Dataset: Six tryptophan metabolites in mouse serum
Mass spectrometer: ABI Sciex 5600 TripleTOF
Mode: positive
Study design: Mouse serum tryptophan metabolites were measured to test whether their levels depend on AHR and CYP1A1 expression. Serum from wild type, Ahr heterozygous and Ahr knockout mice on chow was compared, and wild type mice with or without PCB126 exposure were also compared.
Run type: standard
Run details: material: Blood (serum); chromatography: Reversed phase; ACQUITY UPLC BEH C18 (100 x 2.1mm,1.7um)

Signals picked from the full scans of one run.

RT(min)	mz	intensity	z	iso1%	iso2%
11.79	56.156	6.8e1	-	-	-
11.79	85.993	4.9e1	-	-	-
11.83	279.095	2.7e2	-	-	-
11.83	279.159	2.4e2	-	-	-
11.83	301.074	2.0e2	-	-	-
11.83	125.964	1.5e2	-	-	-
11.83	323.183	1.1e2	-	-	-
11.83	240.196	9.8e1	-	-	-
11.87	569.339	3.7e2	-	-	-
11.87	331.211	2.2e2	-	-	-
11.87	351.217	2.1e2	-	-	-
11.87	215.127	1.8e2	-	-	-
11.87	275.891	1.4e2	-	-	-
11.87	387.234	1.0e2	-	-	-
11.87	87.936	1.0e2	-	-	-
11.87	355.110	8.2e1	-	-	-
11.92	225.148	1.5e2	-	-	-
11.92	353.230	9.9e1	-	-	-
12.00	55.008	1.9e2	-	-	-
12.04	393.210	1.1e2	-	-	-
12.13	427.209	4.0e2	-	-	-
12.13	279.091	3.8e2	-	-	-
12.13	567.265	3.2e2	-	-	-
12.13	590.325	2.5e2	-	-	-
12.13	161.096	2.3e2	-	-	-
12.13	855.572	2.0e2	-	-	-
12.13	136.112	1.8e2	-	-	-
12.13	100.956	1.7e2	-	-	-
12.13	193.121	1.6e2	-	-	-
12.13	98.000	1.3e2	-	-	-
12.13	307.188	1.2e2	-	-	-
12.13	227.127	1.1e2	-	-	-
12.17	366.139	3.3e2	-	-	-
12.17	182.961	2.3e2	-	-	-
12.17	285.131	1.8e2	-	-	-
12.17	99.968	1.7e2	-	-	-
12.22	332.208	1.3e3	-	-	-
12.22	425.166	2.8e2	-	-	-
12.22	241.106	2.5e2	-	-	-
12.22	301.141	2.3e2	-	-	-
12.22	384.311	1.8e2	-	-	-
12.26	376.230	4.1e2	-	-	-
12.26	351.212	2.7e2	-	-	-
12.26	186.220	2.6e2	-	-	-
12.26	433.255	2.4e2	-	-	-
12.26	356.279	1.4e2	-	-	-
12.26	163.075	1.1e2	-	-	-
12.30	392.229	6.8e2	-	-	-
12.30	149.023	5.6e2	-	-	-
12.30	331.209	1.8e2	-	-	-
12.35	436.254	1.1e3	-	-	-
12.35	887.513	4.5e2	-	-	-
12.35	108.080	2.9e2	-	-	-
12.39	923.497	3.9e2	-	-	-
12.43	439.252	3.6e2	-	-	-
12.43	325.199	2.8e2	-	-	-
12.43	179.106	2.7e2	-	-	-
12.48	433.766	4.8e2	-	-	-
12.48	797.531	4.3e2	-	-	-
12.48	788.614	4.2e2	-	-	-
12.48	815.552	4.1e2	-	-	-
12.48	570.347	3.4e2	-	-	-
12.48	341.092	2.7e2	-	-	-
12.48	916.527	2.4e2	-	-	-
12.48	382.162	2.2e2	-	-	-
12.52	542.320	1.0e3	1	38	-
12.52	788.035	7.8e2	-	-	-
12.52	897.538	6.9e2	-	-	-
12.52	896.538	5.8e2	-	-	-
12.52	840.514	5.6e2	-	-	-
12.52	389.251	5.1e2	-	-	-
12.52	410.763	3.7e2	-	-	-
12.52	808.026	3.6e2	-	-	-
12.52	900.566	3.5e2	-	-	-
12.52	411.264	3.4e2	-	-	-
12.52	900.497	3.1e2	-	-	-
12.56	850.542	9.5e2	-	-	-
12.56	861.489	7.9e2	-	-	-
12.56	897.620	5.4e2	-	-	-
12.56	789.538	3.3e2	-	-	-
12.56	373.220	2.4e2	-	-	-
12.56	393.296	1.9e2	-	-	-
12.61	548.274	1.2e3	1	44	-
12.61	782.055	1.0e3	-	-	-
12.61	798.589	6.9e2	-	-	-
12.61	334.159	4.9e2	-	-	-
12.61	481.276	3.7e2	-	-	-
12.65	838.507	9.3e2	-	-	-
12.65	480.281	9.2e2	-	-	-
12.65	792.545	8.6e2	-	-	-
12.65	825.539	7.3e2	-	-	-
12.65	827.551	6.9e2	-	-	-
12.65	795.608	6.3e2	-	-	-
12.65	424.777	6.3e2	-	-	-
12.65	801.543	4.9e2	-	-	-
12.65	414.772	3.0e2	-	-	-
12.69	835.541	1.2e3	-	-	-
12.69	735.573	1.1e3	-	-	-
12.69	790.549	8.6e2	-	-	-
12.69	795.569	5.8e2	-	-	-
